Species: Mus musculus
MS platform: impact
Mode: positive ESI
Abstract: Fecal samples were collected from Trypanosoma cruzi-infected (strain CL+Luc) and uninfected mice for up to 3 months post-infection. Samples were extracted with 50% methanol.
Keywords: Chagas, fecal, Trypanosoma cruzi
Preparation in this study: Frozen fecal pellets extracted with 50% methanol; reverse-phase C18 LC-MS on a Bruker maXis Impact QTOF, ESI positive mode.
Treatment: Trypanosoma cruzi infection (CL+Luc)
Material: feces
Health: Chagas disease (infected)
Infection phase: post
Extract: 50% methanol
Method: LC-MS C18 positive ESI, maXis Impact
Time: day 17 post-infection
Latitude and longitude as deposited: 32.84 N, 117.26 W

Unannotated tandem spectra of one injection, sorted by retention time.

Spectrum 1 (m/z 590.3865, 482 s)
117.0955	5%
131.0750	5%
157.1259	4%
447.3002	3%
505.3310	3%
528.3137	3%
554.3755	40%
554.8765	25%
555.3768	11%
555.8809	4%
587.5497	4%
590.3821	100%

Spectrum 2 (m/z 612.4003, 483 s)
99.0880	1%
117.0619	2%
117.0955	5%
175.1385	3%
186.1300	1%
233.1829	2%
389.2187	1%
389.2529	2%
447.2672	2%
505.3146	2%
563.3386	1%
583.3918	3%
583.8950	3%
612.3979	100%

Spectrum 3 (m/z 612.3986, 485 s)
117.0605	2%
117.0966	3%
157.1080	1%
175.1371	3%
331.2126	1%
389.2231	2%
389.2508	2%
447.2586	2%
505.3050	2%
563.3392	1%
583.3921	4%
583.8969	3%
584.3939	1%
612.3981	100%

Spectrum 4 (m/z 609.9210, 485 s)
115.0804	39%
117.0577	39%
117.0960	100%
175.1377	72%
313.2036	47%
389.2161	63%
389.2519	39%
447.2582	90%
505.3009	52%
583.4000	99%
583.8952	62%
606.4109	36%
606.7164	31%
606.9122	35%

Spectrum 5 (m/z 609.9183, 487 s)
117.0951	100%
175.1386	47%
233.1805	50%
325.2143	55%
326.2182	83%
331.2137	43%
389.2166	50%
447.2621	47%
447.2909	38%
505.3014	43%
583.3995	76%
606.4166	54%
606.9141	47%
607.4118	39%

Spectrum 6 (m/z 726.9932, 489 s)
99.0873	34%
115.0800	27%
117.0963	100%
157.1089	30%
157.1255	38%
175.1371	59%
186.1279	37%
233.1773	47%
313.2031	24%
389.2551	33%
623.3610	24%
681.4046	26%
723.4874	94%
723.9868	42%

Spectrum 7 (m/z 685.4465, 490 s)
103.0451	2%
117.0969	5%
175.1379	5%
186.1292	2%
233.1791	2%
313.1999	3%
361.1864	2%
419.2328	3%
447.2953	2%
477.2723	2%
535.3064	2%
593.3519	2%
651.3917	2%
685.4449	100%

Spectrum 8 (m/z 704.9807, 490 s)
103.0443	51%
117.0968	100%
157.1117	32%
157.1269	37%
175.1384	70%
233.1800	38%
313.2008	27%
389.2542	28%
521.2930	29%
637.3787	29%
678.4597	31%
695.4181	31%
701.4742	49%
701.9750	36%

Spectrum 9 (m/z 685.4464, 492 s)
117.0962	5%
157.1091	2%
175.1383	4%
233.1789	2%
313.2010	2%
361.1881	2%
389.2549	3%
419.2283	3%
447.2929	2%
477.2701	2%
535.3060	3%
593.3558	2%
651.3932	2%
685.4459	100%

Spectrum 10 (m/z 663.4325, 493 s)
103.0446	2%
117.0953	3%
175.1380	2%
233.1787	3%
313.2000	2%
375.2009	2%
389.2537	3%
433.2415	2%
549.3238	2%
607.3690	2%
634.4289	2%
634.9290	2%
661.4591	2%
663.4314	100%

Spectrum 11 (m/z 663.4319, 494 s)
103.0450	2%
117.0963	5%
175.1377	4%
233.1811	2%
331.2120	2%
375.2008	2%
389.2485	3%
433.2403	2%
447.2989	2%
491.2805	2%
549.3275	2%
634.4229	3%
661.4647	2%
663.4318	100%

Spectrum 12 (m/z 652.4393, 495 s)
103.0439	3%
117.0956	5%
157.1255	3%
175.1374	7%
233.1785	3%
337.2745	100%
338.2798	18%
433.2427	4%
491.2816	4%
549.3193	4%
607.3638	4%
649.4131	5%
650.0757	4%
650.4206	4%

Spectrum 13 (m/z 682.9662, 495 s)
99.0873	8%
117.0956	23%
131.0768	8%
157.1093	8%
175.1393	18%
233.1789	9%
361.1844	9%
389.2514	11%
419.2302	10%
447.2879	10%
678.9591	15%
679.4605	100%
679.9601	54%
680.4645	18%

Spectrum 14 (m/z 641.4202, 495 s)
99.0861	2%
108.0934	2%
117.0611	2%
117.0971	6%
175.1387	4%
186.1299	2%
233.1793	2%
331.1792	1%
389.2174	1%
505.2967	2%
612.4196	3%
612.9073	2%
621.3811	2%
641.4203	100%

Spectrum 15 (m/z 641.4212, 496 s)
117.0599	2%
117.0968	3%
175.1384	4%
186.1291	2%
233.1786	2%
389.2182	3%
389.2556	3%
447.2599	3%
505.3061	2%
563.3439	2%
612.4221	3%
612.9153	3%
621.3836	2%
641.4196	100%

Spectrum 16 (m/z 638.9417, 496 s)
87.0501	45%
117.0606	36%
117.0969	100%
175.1371	95%
186.1306	68%
233.1789	36%
389.2190	49%
389.2499	46%
447.2616	59%
505.3035	46%
563.3433	46%
612.4167	74%
612.9191	57%
635.4166	40%

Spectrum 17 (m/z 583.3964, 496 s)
117.0967	8%
131.0716	4%
157.1071	4%
175.1381	5%
313.2042	6%
331.2102	5%
389.2502	7%
447.2940	7%
505.3390	4%
539.3099	4%
542.3448	4%
581.3505	4%
581.6913	4%
583.3935	100%

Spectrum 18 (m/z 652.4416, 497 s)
81.0389	6%
108.0921	7%
117.0957	13%
157.1080	6%
175.1365	7%
335.2556	8%
337.2738	100%
338.2784	21%
389.2585	5%
477.3055	7%
649.4070	16%
650.0775	10%
650.4165	10%
650.7415	8%

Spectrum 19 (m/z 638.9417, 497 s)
117.0623	35%
117.0955	100%
175.1377	82%
186.1297	36%
233.1794	53%
389.2205	65%
389.2465	50%
447.2633	43%
505.2982	45%
563.3369	46%
612.4169	73%
612.9177	64%
621.3906	41%
635.4282	53%

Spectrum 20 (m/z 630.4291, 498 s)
99.0854	35%
115.0823	47%
117.0601	100%
117.0948	66%
175.1386	63%
247.2459	34%
265.2558	43%
297.2797	86%
298.2874	38%
389.2206	73%
447.2596	53%
505.3037	56%
564.3431	33%
621.3876	58%

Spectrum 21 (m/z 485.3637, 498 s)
483.3813	13%
485.3628	100%

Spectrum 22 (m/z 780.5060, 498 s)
99.0862	3%
103.0441	3%
117.0959	9%
157.1066	2%
175.1375	5%
233.1803	4%
389.2526	4%
447.2950	3%
505.3358	2%
551.3059	3%
609.3477	2%
667.3847	3%
693.9936	3%
780.5060	100%

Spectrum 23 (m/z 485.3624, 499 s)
483.3814	11%
485.3631	100%

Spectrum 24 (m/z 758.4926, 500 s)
117.0963	8%
157.1080	2%
157.1275	2%
158.0809	2%
175.1380	4%
186.1293	4%
233.1809	3%
333.1577	3%
389.2543	4%
447.2987	2%
565.3173	2%
681.4056	3%
739.4413	3%
758.4925	100%

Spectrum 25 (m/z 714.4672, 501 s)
103.0447	2%
117.0963	4%
157.1106	2%
175.1366	4%
186.1294	2%
361.1859	2%
389.2517	2%
419.2308	3%
447.2915	2%
477.2688	2%
535.3087	3%
651.3885	2%
709.4331	3%
714.4666	100%

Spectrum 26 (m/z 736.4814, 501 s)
103.0450	3%
117.0957	6%
157.1071	2%
175.1370	4%
186.1288	3%
233.1786	3%
389.2558	3%
405.2110	3%
447.2940	3%
521.2968	2%
579.3373	3%
637.3793	3%
695.4195	3%
736.4788	100%

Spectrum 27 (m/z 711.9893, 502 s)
103.0441	31%
117.0966	100%
157.1270	31%
175.1378	69%
186.1284	31%
233.1808	38%
361.1872	30%
389.2551	31%
419.2258	29%
477.2717	26%
535.3113	33%
593.3514	31%
651.3916	27%
709.4400	41%

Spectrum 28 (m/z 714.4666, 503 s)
117.0967	5%
157.1090	3%
175.1369	3%
186.1279	2%
233.1791	2%
361.1866	2%
389.2563	2%
419.2317	2%
447.2946	3%
535.3081	2%
593.3481	3%
651.3931	3%
709.4318	3%
714.4662	100%

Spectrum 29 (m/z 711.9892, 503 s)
103.0448	50%
115.0813	32%
117.0966	100%
157.1083	36%
175.1369	67%
233.1777	35%
361.1884	37%
419.2250	39%
477.2733	33%
593.3553	37%
651.3940	33%
708.4735	46%
709.4412	59%
710.4411	30%

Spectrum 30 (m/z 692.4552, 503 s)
103.0446	2%
117.0964	4%
175.1381	3%
186.1304	2%
233.1779	2%
375.2042	2%
389.2561	2%
433.2408	2%
447.2915	2%
491.2829	3%
549.3269	2%
663.4531	2%
665.4088	2%
692.4536	100%
